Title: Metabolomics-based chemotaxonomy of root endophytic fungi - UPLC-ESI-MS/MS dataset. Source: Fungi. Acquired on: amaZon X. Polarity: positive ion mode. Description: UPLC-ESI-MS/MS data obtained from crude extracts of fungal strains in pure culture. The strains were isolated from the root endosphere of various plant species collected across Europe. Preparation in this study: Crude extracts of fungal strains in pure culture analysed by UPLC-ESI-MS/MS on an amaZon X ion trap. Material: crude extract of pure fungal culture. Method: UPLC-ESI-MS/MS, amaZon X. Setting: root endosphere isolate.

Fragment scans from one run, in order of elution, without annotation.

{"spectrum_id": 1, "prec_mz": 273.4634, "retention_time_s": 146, "ions": [[187.041,8],[199.062,8],[201.094,3],[203.005,3],[208.084,2],[213.948,3],[215.040,25],[216.042,3],[217.056,5],[227.009,61],[228.011,9],[242.975,4],[245.017,100],[246.027,13],[255.024,11],[256.122,3]]}

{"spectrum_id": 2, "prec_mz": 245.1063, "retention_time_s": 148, "ions": [[120.078,30],[135.107,6],[149.053,6],[163.070,11],[171.041,13],[182.965,8],[185.017,11],[186.215,13],[187.055,15],[189.034,7],[199.048,90],[200.997,13],[203.021,8],[215.015,48],[217.025,100],[225.083,24],[227.050,69],[237.086,6]]}

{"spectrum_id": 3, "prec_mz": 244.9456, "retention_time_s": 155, "ions": [[102.077,8],[120.066,53],[147.022,8],[161.139,11],[168.991,8],[175.061,8],[183.049,10],[186.195,35],[189.042,15],[199.034,100],[201.031,9],[212.972,11],[214.993,56],[217.062,52],[224.998,49],[226.081,8],[226.962,48],[227.142,11]]}

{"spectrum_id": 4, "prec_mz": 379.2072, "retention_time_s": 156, "ions": [[143.100,35],[157.027,50],[181.053,33],[195.055,40],[225.116,28],[252.075,38],[307.311,29],[309.026,29],[329.985,38],[332.153,56],[332.936,28],[334.067,61],[338.053,37],[341.075,28],[342.008,35],[355.233,27],[361.122,100],[362.957,28]]}

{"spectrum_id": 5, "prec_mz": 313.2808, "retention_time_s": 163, "ions": [[113.057,33],[121.089,22],[123.130,33],[133.051,100],[162.989,24],[172.115,49],[181.067,28],[257.182,38],[266.002,27],[269.011,28],[277.096,43],[282.004,24],[284.042,30],[289.844,34],[294.192,27],[295.119,46],[295.931,50],[297.066,41]]}

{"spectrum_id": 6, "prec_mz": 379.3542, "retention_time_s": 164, "ions": [[157.109,56],[195.144,58],[213.082,38],[228.922,35],[253.167,42],[268.056,36],[279.094,59],[309.159,71],[318.835,45],[322.104,60],[331.910,55],[351.957,47],[355.018,41],[357.085,37],[360.010,100],[360.914,45],[361.436,36],[362.867,33]]}

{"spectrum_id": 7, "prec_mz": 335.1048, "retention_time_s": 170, "ions": [[151.091,42],[177.130,24],[230.152,22],[237.116,19],[243.195,20],[273.056,31],[276.177,17],[277.959,21],[283.920,20],[299.307,18],[304.990,40],[306.866,17],[315.075,100],[315.993,67],[316.993,47],[318.276,36],[325.929,28],[332.651,31]]}

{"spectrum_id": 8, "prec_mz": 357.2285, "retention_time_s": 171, "ions": [[133.023,100],[145.047,43],[151.144,13],[163.076,16],[189.036,32],[195.070,36],[207.040,30],[239.111,12],[251.024,16],[257.094,18],[263.101,14],[265.159,23],[269.078,21],[283.202,11],[313.218,38],[337.115,12],[338.862,24],[339.112,18]]}

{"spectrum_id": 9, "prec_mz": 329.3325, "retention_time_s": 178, "ions": [[127.149,17],[133.040,13],[175.084,13],[176.970,26],[198.012,21],[203.952,32],[215.118,18],[237.180,31],[255.159,12],[263.959,16],[267.897,12],[271.045,12],[271.803,14],[293.021,15],[295.023,13],[311.074,100],[311.276,27],[313.040,52]]}

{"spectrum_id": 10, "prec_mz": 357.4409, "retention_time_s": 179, "ions": [[133.064,100],[145.059,58],[163.033,13],[177.066,21],[188.935,28],[195.105,11],[206.867,12],[207.090,31],[215.132,14],[251.068,36],[265.229,14],[269.124,22],[270.124,12],[313.148,41],[338.185,26],[339.160,64],[340.931,11],[354.119,15]]}

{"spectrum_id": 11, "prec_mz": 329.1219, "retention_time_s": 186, "ions": [[133.063,31],[177.079,22],[203.986,26],[211.053,23],[235.101,25],[245.134,23],[276.147,20],[282.286,29],[295.106,22],[298.022,20],[299.104,24],[301.877,35],[309.033,21],[310.017,26],[311.052,100],[311.313,21],[312.025,31],[312.964,21]]}

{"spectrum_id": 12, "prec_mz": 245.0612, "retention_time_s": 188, "ions": [[120.055,36],[121.042,8],[149.022,6],[159.116,12],[172.959,13],[186.163,35],[187.025,9],[188.165,12],[189.107,6],[200.002,13],[200.991,11],[202.990,8],[207.082,9],[215.045,49],[215.999,6],[217.042,100],[225.062,54],[226.980,23]]}

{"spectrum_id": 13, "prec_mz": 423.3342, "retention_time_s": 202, "ions": [[179.079,6],[221.061,17],[223.042,100],[224.027,11],[239.081,6],[332.994,5],[350.041,5],[362.296,7],[379.109,9],[380.046,5],[383.116,6],[390.013,6],[402.241,6],[403.423,5],[404.000,14],[404.139,7],[405.144,23],[408.147,8]]}

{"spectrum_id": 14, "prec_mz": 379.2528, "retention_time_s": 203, "ions": [[217.109,14],[253.008,16],[268.044,14],[298.060,15],[331.069,14],[332.130,34],[332.997,13],[333.895,17],[334.179,14],[336.285,14],[337.772,14],[339.867,20],[348.094,19],[359.016,100],[360.086,68],[361.051,37],[361.891,18],[362.338,15]]}

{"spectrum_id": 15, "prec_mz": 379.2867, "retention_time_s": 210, "ions": [[195.041,59],[198.053,58],[224.178,43],[228.963,55],[243.982,59],[295.046,26],[314.978,46],[323.053,30],[333.278,40],[334.064,41],[335.064,50],[336.085,48],[342.938,31],[359.067,100],[359.879,27],[360.168,76],[361.029,65],[362.013,64]]}

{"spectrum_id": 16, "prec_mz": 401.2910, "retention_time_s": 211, "ions": [[133.071,100],[145.080,50],[151.092,8],[163.117,17],[171.020,9],[177.079,40],[189.071,34],[195.088,32],[207.060,37],[215.067,15],[239.101,16],[251.117,52],[295.079,34],[313.126,47],[339.124,12],[357.123,53],[358.125,8],[383.167,15]]}

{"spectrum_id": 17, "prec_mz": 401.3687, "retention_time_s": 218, "ions": [[133.056,100],[145.059,46],[163.077,9],[177.055,46],[189.033,36],[195.052,26],[207.111,26],[215.052,24],[239.107,19],[251.128,54],[252.039,9],[294.999,18],[296.070,7],[313.139,41],[339.120,10],[357.136,41],[382.788,9],[383.050,10]]}

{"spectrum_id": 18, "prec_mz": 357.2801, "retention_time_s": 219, "ions": [[119.082,5],[133.048,100],[134.016,4],[145.027,52],[163.074,9],[177.049,25],[189.027,16],[195.057,27],[207.057,31],[215.092,9],[239.107,5],[251.061,30],[269.177,12],[295.140,14],[296.078,4],[313.113,26],[338.158,6],[339.195,11]]}

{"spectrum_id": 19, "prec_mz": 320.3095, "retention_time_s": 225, "ions": [[123.106,34],[139.103,19],[141.080,100],[142.056,8],[165.141,4],[183.050,59],[184.049,8],[209.041,14],[214.172,5],[217.868,8],[221.150,7],[238.802,13],[240.892,16],[241.902,7],[271.038,5],[289.037,11],[302.052,7],[311.035,68]]}

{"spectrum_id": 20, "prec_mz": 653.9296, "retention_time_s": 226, "ions": [[346.138,3],[375.064,3],[389.044,7],[392.012,8],[418.050,11],[434.060,5],[436.063,100],[436.531,6],[437.060,22],[437.449,4],[439.140,3],[452.044,4],[454.065,62],[455.091,19],[455.491,7],[455.703,3],[456.096,4],[503.434,4]]}

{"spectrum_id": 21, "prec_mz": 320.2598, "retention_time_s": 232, "ions": [[123.063,7],[124.083,9],[139.047,15],[141.077,48],[183.048,59],[184.053,9],[221.024,6],[244.080,6],[273.992,8],[280.081,10],[296.053,55],[297.046,100],[298.039,8],[300.005,9],[301.034,12],[301.983,8],[310.035,8],[311.075,20]]}

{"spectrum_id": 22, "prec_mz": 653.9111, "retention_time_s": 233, "ions": [[361.025,5],[377.167,4],[391.960,7],[417.990,8],[434.071,9],[436.035,100],[436.412,5],[436.860,11],[437.114,14],[452.029,12],[454.046,56],[454.545,12],[455.080,25],[455.904,7],[558.961,4],[576.958,12],[633.974,7],[635.893,5]]}

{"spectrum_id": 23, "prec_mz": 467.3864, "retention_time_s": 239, "ions": [[218.959,12],[277.115,11],[317.134,13],[320.147,13],[340.335,12],[342.053,17],[361.046,23],[376.971,11],[379.202,19],[405.104,40],[422.270,26],[423.208,79],[424.164,26],[425.212,10],[447.198,17],[448.244,100],[449.260,35],[450.010,33]]}

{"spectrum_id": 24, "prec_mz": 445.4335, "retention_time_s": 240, "ions": [[133.064,100],[145.047,58],[171.067,19],[177.031,53],[189.051,45],[195.082,34],[207.060,23],[215.052,33],[221.026,13],[239.076,33],[251.117,47],[283.089,12],[295.169,48],[339.150,33],[357.187,85],[383.202,12],[401.178,70],[427.223,14]]}

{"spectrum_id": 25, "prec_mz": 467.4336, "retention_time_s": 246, "ions": [[169.053,19],[231.084,12],[305.019,100],[317.238,42],[345.957,17],[379.137,40],[388.098,63],[395.709,24],[412.965,12],[419.272,20],[423.186,76],[424.116,20],[431.053,15],[435.866,14],[441.117,22],[448.028,75],[448.323,34],[448.835,23]]}

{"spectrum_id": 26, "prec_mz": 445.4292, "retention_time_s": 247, "ions": [[133.064,100],[145.065,42],[171.085,15],[177.038,57],[189.099,30],[195.060,22],[215.080,38],[221.044,12],[239.083,47],[251.057,44],[283.141,12],[295.119,39],[339.129,42],[357.159,45],[383.141,12],[401.204,44],[402.217,15],[427.164,19]]}

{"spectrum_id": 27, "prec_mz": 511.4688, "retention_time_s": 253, "ions": [[214.991,9],[242.990,30],[302.990,9],[312.823,7],[336.178,9],[348.084,9],[361.074,18],[361.895,4],[364.992,8],[406.116,5],[423.105,38],[423.312,25],[425.116,10],[449.097,25],[467.181,100],[468.122,21],[492.209,16],[493.147,12]]}

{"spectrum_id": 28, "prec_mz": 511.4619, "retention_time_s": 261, "ions": [[176.982,26],[229.022,59],[287.084,41],[293.991,76],[313.710,41],[349.209,34],[356.928,22],[365.053,100],[423.209,29],[447.897,23],[449.195,50],[466.460,38],[467.154,76],[467.991,68],[469.895,22],[470.554,31],[492.085,36],[495.166,59]]}

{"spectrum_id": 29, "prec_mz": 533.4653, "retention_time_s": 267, "ions": [[177.009,87],[195.091,37],[215.056,59],[221.046,20],[239.083,90],[251.070,46],[265.032,21],[277.074,25],[283.133,49],[295.084,56],[327.166,29],[339.132,100],[383.223,47],[427.182,19],[445.179,39],[489.248,75],[490.145,19],[515.309,30]]}

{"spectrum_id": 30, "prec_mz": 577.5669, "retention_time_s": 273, "ions": [[177.051,65],[189.062,31],[215.005,43],[221.067,43],[283.085,47],[295.163,24],[309.239,27],[327.083,29],[339.111,71],[427.174,34],[445.266,26],[471.091,34],[489.177,87],[515.174,43],[533.212,100],[534.267,21],[535.272,21],[559.026,21]]}

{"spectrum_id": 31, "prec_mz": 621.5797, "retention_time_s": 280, "ions": [[177.072,33],[194.981,28],[215.073,36],[283.084,35],[295.085,27],[339.108,36],[371.116,27],[383.147,32],[427.169,52],[473.080,100],[473.503,63],[474.102,28],[489.198,28],[533.205,37],[533.383,25],[577.236,81],[603.288,26],[604.169,25]]}

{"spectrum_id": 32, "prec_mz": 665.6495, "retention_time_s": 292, "ions": [[201.868,18],[215.035,51],[239.117,51],[259.031,17],[283.050,42],[327.111,30],[383.151,45],[396.991,17],[427.184,20],[489.254,19],[520.922,20],[533.170,21],[577.202,23],[587.869,37],[621.284,81],[645.932,100],[646.923,40],[647.185,17]]}

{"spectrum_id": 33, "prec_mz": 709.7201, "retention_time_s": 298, "ions": [[215.014,45],[221.142,21],[239.128,55],[283.152,26],[327.119,29],[416.007,21],[417.015,23],[445.210,28],[471.223,38],[489.235,21],[515.209,34],[577.209,24],[603.277,32],[621.246,64],[647.267,20],[665.314,100],[666.303,21],[691.213,26]]}

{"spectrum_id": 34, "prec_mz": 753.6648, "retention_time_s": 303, "ions": [[221.111,28],[239.015,43],[265.116,24],[283.160,100],[327.188,39],[371.130,66],[415.171,47],[461.432,42],[471.225,34],[496.069,28],[515.276,27],[577.186,29],[603.139,55],[605.961,29],[647.322,27],[665.272,77],[709.308,80],[735.395,43]]}

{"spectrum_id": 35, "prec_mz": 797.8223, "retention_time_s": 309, "ions": [[239.102,48],[283.134,41],[336.054,35],[427.162,36],[443.179,32],[471.029,34],[503.931,33],[504.969,59],[518.087,31],[520.209,31],[559.319,41],[577.325,39],[709.394,73],[753.316,100],[777.149,29],[779.110,55],[780.184,31],[786.241,33]]}

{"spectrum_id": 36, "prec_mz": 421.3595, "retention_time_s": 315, "ions": [[133.069,63],[177.034,44],[192.065,32],[214.126,43],[221.035,24],[236.068,61],[251.102,26],[258.080,53],[283.158,31],[324.082,27],[371.135,38],[377.142,26],[379.170,24],[399.183,59],[402.022,100],[403.185,95],[404.089,28],[411.205,53]]}

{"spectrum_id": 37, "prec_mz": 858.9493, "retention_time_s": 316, "ions": [[545.128,10],[550.026,2],[563.031,3],[579.977,2],[581.042,3],[647.366,2],[691.303,2],[753.360,2],[797.360,2],[798.361,2],[805.185,3],[821.159,3],[838.240,2],[839.155,5],[840.205,3],[841.408,100],[842.387,27]]}

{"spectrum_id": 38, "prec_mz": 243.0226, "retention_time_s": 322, "ions": [[187.082,4],[197.036,7],[213.049,69],[215.020,26],[223.039,2],[225.030,100]]}

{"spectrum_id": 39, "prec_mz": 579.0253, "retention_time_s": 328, "ions": [[177.049,19],[239.056,23],[298.011,21],[299.037,20],[301.031,100],[445.155,14],[463.105,33],[471.197,17],[481.101,14],[489.234,23],[491.039,21],[509.054,17],[527.075,14],[533.155,17],[559.047,39],[560.106,23],[561.053,22],[561.966,16]]}

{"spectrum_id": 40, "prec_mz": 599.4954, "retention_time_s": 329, "ions": [[447.028,80],[448.089,91],[449.057,32],[452.081,20],[455.042,98],[455.556,18],[473.046,57],[474.048,93],[534.964,18],[537.181,22],[552.007,31],[555.200,58],[561.942,28],[563.061,19],[579.108,18],[580.000,100],[581.063,26],[581.988,31]]}

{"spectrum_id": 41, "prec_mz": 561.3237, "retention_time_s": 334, "ions": [[254.964,9],[271.035,29],[437.087,14],[438.103,8],[439.061,22],[440.053,10],[463.138,9],[465.036,7],[479.081,10],[484.068,14],[497.033,27],[498.094,8],[507.058,14],[525.045,100],[526.051,42],[527.016,8],[543.019,70],[544.044,18]]}

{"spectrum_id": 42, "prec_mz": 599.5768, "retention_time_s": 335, "ions": [[460.099,2],[533.995,9],[535.005,6],[546.965,3],[552.047,4],[553.007,3],[555.265,2],[561.125,2],[562.012,73],[562.970,100],[563.975,38],[564.966,28],[578.953,2],[579.989,44],[580.947,22],[581.964,5],[597.960,6]]}

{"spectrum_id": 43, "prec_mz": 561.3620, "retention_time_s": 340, "ions": [[270.979,15],[426.077,11],[437.085,11],[438.059,10],[439.083,16],[467.058,25],[479.054,10],[483.073,11],[485.037,16],[497.047,33],[498.083,10],[507.023,15],[509.068,16],[525.068,100],[526.069,23],[543.004,82],[544.029,47],[544.998,34]]}

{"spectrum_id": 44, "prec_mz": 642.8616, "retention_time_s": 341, "ions": [[332.076,3],[371.099,3],[488.135,7],[489.112,3],[504.128,13],[587.006,9],[588.064,4],[599.183,8],[605.011,16],[605.965,16],[607.072,9],[608.027,4],[615.931,3],[623.127,100],[624.129,53],[624.859,5],[625.115,8],[626.137,5]]}

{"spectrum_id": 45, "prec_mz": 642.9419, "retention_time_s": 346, "ions": [[348.965,6],[488.124,6],[503.944,7],[581.213,8],[586.990,25],[587.998,7],[589.026,7],[599.275,22],[604.997,30],[606.042,31],[607.057,12],[608.003,7],[623.151,100],[624.016,39],[624.207,15],[625.091,26],[626.176,13],[641.161,6]]}

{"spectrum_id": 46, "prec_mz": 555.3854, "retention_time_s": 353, "ions": [[272.916,17],[449.220,18],[456.113,18],[458.958,19],[468.106,21],[492.975,21],[495.116,38],[509.000,20],[511.206,85],[512.202,22],[513.069,68],[520.068,27],[529.054,38],[535.102,17],[536.068,100],[537.121,48],[538.029,42],[539.038,75]]}

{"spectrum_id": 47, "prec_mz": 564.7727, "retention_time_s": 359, "ions": [[399.076,22],[417.075,100],[418.060,27],[419.098,5],[435.015,8],[447.074,6],[453.037,28],[454.144,8],[465.104,17],[466.101,6],[493.070,39],[494.097,10],[509.071,15],[511.094,22],[529.049,23],[530.050,7],[545.053,18],[547.046,27]]}

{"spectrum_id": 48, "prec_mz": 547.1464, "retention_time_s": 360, "ions": [[270.994,7],[337.043,13],[337.996,7],[435.111,11],[447.022,8],[452.994,15],[453.151,8],[465.080,13],[475.095,8],[483.181,17],[493.065,46],[494.077,23],[510.099,20],[511.078,100],[512.044,26],[528.090,12],[529.033,73],[530.055,25]]}

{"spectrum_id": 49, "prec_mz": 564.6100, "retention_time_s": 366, "ions": [[399.028,20],[400.113,7],[417.068,100],[418.084,31],[453.023,24],[454.018,7],[465.071,13],[493.059,24],[494.086,6],[509.063,18],[510.013,6],[511.081,14],[527.042,18],[529.025,33],[545.066,48],[546.083,24],[547.036,29],[548.103,8]]}

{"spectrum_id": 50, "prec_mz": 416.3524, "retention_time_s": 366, "ions": [[144.056,5],[162.043,21],[227.071,3],[238.990,8],[255.012,45],[256.014,3],[278.047,4],[279.097,4],[296.015,4],[320.016,4],[321.035,3],[326.127,3],[380.051,11],[381.097,5],[396.985,3],[398.061,100],[399.073,26],[400.049,3]]}

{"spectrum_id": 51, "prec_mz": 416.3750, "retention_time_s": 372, "ions": [[144.077,4],[162.039,13],[183.030,4],[238.998,3],[254.039,3],[255.004,23],[256.055,5],[296.096,4],[320.035,4],[327.056,3],[334.032,3],[379.130,5],[380.086,9],[381.131,5],[397.148,10],[398.071,100],[399.125,26],[400.058,5]]}

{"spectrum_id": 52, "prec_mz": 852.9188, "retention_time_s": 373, "ions": [[398.310,18],[399.254,5],[522.230,4],[601.051,7],[617.042,8],[706.429,100],[707.375,44],[708.397,11],[764.390,4],[815.081,6],[816.137,4],[817.059,4],[832.073,6],[833.169,16],[834.233,14],[834.984,4],[835.191,6],[850.453,9]]}

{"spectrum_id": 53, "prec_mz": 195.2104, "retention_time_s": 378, "ions": [[105.070,42],[118.863,6],[121.150,99],[125.085,21],[136.860,3],[139.046,6],[139.962,44],[149.116,100],[167.147,37]]}

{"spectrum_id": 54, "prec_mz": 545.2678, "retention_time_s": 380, "ions": [[227.081,3],[255.015,25],[256.009,4],[273.061,7],[423.113,10],[463.090,3],[468.055,4],[469.092,4],[481.108,17],[482.123,4],[483.127,3],[491.082,10],[492.101,4],[509.103,100],[510.059,41],[511.072,3],[527.054,77],[528.022,25]]}

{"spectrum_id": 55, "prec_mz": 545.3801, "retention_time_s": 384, "ions": [[255.013,21],[256.025,4],[273.074,4],[423.085,7],[445.047,2],[468.092,4],[469.012,3],[481.037,16],[482.048,8],[483.095,4],[491.073,7],[492.098,5],[509.079,100],[510.078,30],[511.088,6],[527.045,64],[527.641,3],[528.026,21]]}

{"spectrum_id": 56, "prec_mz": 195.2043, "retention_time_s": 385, "ions": [[111.083,14],[121.062,82],[123.147,100],[125.021,22],[148.928,53],[150.923,8],[167.204,5]]}

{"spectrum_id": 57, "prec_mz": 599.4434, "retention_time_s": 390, "ions": [[423.166,19],[467.194,21],[470.126,18],[493.221,15],[511.235,22],[512.189,17],[522.948,16],[538.189,21],[555.203,100],[556.233,26],[563.074,17],[564.136,16],[565.095,19],[579.182,21],[580.003,58],[581.121,81],[581.949,41],[583.203,29]]}

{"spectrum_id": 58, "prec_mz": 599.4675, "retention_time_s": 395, "ions": [[405.127,30],[433.883,29],[467.218,42],[492.972,22],[522.970,30],[537.164,37],[547.018,30],[550.990,29],[555.278,94],[556.187,22],[560.624,31],[563.083,42],[563.992,46],[564.947,73],[580.040,100],[581.080,80],[582.100,82],[582.987,61]]}

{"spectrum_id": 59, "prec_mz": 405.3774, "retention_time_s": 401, "ions": [[205.036,32],[206.088,2],[223.018,100],[224.042,15],[345.125,9],[346.042,3],[361.095,6],[387.032,5],[388.112,3]]}

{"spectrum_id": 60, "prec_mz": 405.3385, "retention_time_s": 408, "ions": [[205.068,64],[223.039,100],[224.085,10],[239.110,8],[265.044,7],[345.115,10],[358.086,7],[361.070,7],[369.109,12],[377.125,7],[383.044,7],[385.211,11],[386.106,26],[387.116,27],[387.918,7],[388.182,14],[389.076,9],[402.824,6]]}

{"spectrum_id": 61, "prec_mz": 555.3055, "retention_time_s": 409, "ions": [[247.080,16],[267.085,23],[423.150,16],[430.092,15],[493.048,18],[511.164,47],[518.147,20],[519.043,15],[520.988,31],[523.161,18],[527.116,15],[529.065,24],[534.991,51],[535.169,16],[536.030,49],[537.042,100],[538.165,25],[539.067,49]]}

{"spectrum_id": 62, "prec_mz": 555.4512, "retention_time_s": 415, "ions": [[269.025,4],[278.978,4],[296.986,22],[423.051,8],[424.048,12],[425.089,4],[465.026,10],[477.052,5],[483.053,19],[493.054,13],[505.018,7],[511.039,24],[521.054,11],[529.025,100],[536.096,10],[537.046,13],[537.975,4],[539.007,35]]}

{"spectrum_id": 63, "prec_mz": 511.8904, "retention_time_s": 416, "ions": [[162.987,3],[239.041,7],[251.033,5],[265.043,5],[275.038,5],[293.031,7],[315.024,4],[431.101,16],[432.076,2],[441.111,2],[449.080,4],[459.086,100],[460.105,16],[477.096,25],[478.191,5],[492.168,3],[493.077,4],[495.065,23]]}

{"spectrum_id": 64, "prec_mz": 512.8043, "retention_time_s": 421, "ions": [[163.039,4],[239.047,10],[265.070,5],[275.054,5],[293.060,5],[315.081,6],[431.094,13],[432.095,4],[449.067,5],[459.093,100],[460.079,31],[467.077,3],[477.103,24],[478.049,11],[493.047,4],[495.101,28],[496.112,6],[511.183,12]]}

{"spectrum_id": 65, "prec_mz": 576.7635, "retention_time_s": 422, "ions": [[256.988,14],[445.058,100],[446.064,21],[447.023,8],[493.093,5],[510.963,6],[513.032,7],[528.981,17],[530.012,7],[531.013,6],[538.982,10],[540.006,5],[540.990,7],[545.102,6],[557.047,61],[558.050,30],[559.044,17],[560.092,5]]}

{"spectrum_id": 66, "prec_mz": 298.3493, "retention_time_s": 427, "ions": [[211.043,3],[227.021,100],[228.018,10],[239.040,39],[239.982,5],[254.995,30],[255.932,2],[280.051,18],[281.083,3]]}

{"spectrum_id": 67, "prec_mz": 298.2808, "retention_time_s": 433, "ions": [[134.997,3],[227.010,100],[227.983,11],[239.019,29],[251.054,2],[254.971,25],[278.189,3],[280.014,19],[280.985,4]]}

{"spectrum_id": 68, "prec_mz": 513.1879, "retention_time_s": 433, "ions": [[163.002,4],[239.006,9],[251.037,5],[265.025,5],[275.022,4],[292.984,6],[315.068,5],[431.126,12],[432.108,4],[449.101,3],[459.082,100],[460.085,31],[461.117,5],[477.082,26],[478.054,7],[495.056,22],[496.036,7],[511.228,18]]}

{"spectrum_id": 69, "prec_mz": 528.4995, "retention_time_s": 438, "ions": [[239.081,3],[309.021,3],[331.089,7],[447.138,7],[453.082,7],[454.083,3],[475.095,35],[476.093,12],[481.082,100],[482.032,29],[483.112,6],[491.028,4],[493.043,12],[494.147,3],[509.056,71],[510.056,25],[511.061,42],[512.084,13]]}

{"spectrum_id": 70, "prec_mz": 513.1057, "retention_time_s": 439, "ions": [[162.992,5],[239.014,10],[265.104,6],[275.028,6],[291.022,4],[293.067,11],[315.116,7],[431.111,19],[432.050,4],[459.093,100],[460.078,37],[461.122,6],[477.114,29],[478.092,11],[493.163,4],[495.109,20],[496.120,6],[511.231,17]]}

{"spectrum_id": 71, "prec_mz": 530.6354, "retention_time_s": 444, "ions": [[191.046,10],[217.013,6],[258.996,13],[304.999,2],[323.000,4],[341.006,12],[493.074,2],[495.035,14],[496.101,6],[511.071,4],[513.062,100],[514.061,31]]}

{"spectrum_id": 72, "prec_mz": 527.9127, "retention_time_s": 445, "ions": [[217.003,11],[255.010,7],[259.039,16],[283.060,5],[320.989,11],[441.012,9],[453.116,7],[469.042,17],[475.078,10],[481.097,100],[482.049,33],[483.016,22],[491.087,14],[493.021,11],[508.100,7],[509.041,95],[510.056,31],[511.037,45]]}

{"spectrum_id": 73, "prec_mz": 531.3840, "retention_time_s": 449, "ions": [[191.021,7],[215.083,3],[217.039,4],[239.099,3],[240.989,6],[251.197,3],[259.015,7],[279.057,3],[323.073,3],[341.002,3],[476.068,3],[494.057,10],[495.102,13],[496.101,7],[512.053,11],[513.066,100],[514.072,31],[515.099,15]]}

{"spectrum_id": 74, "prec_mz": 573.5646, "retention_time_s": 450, "ions": [[536.971,3],[538.018,2],[555.037,100],[556.006,39],[557.038,11]]}
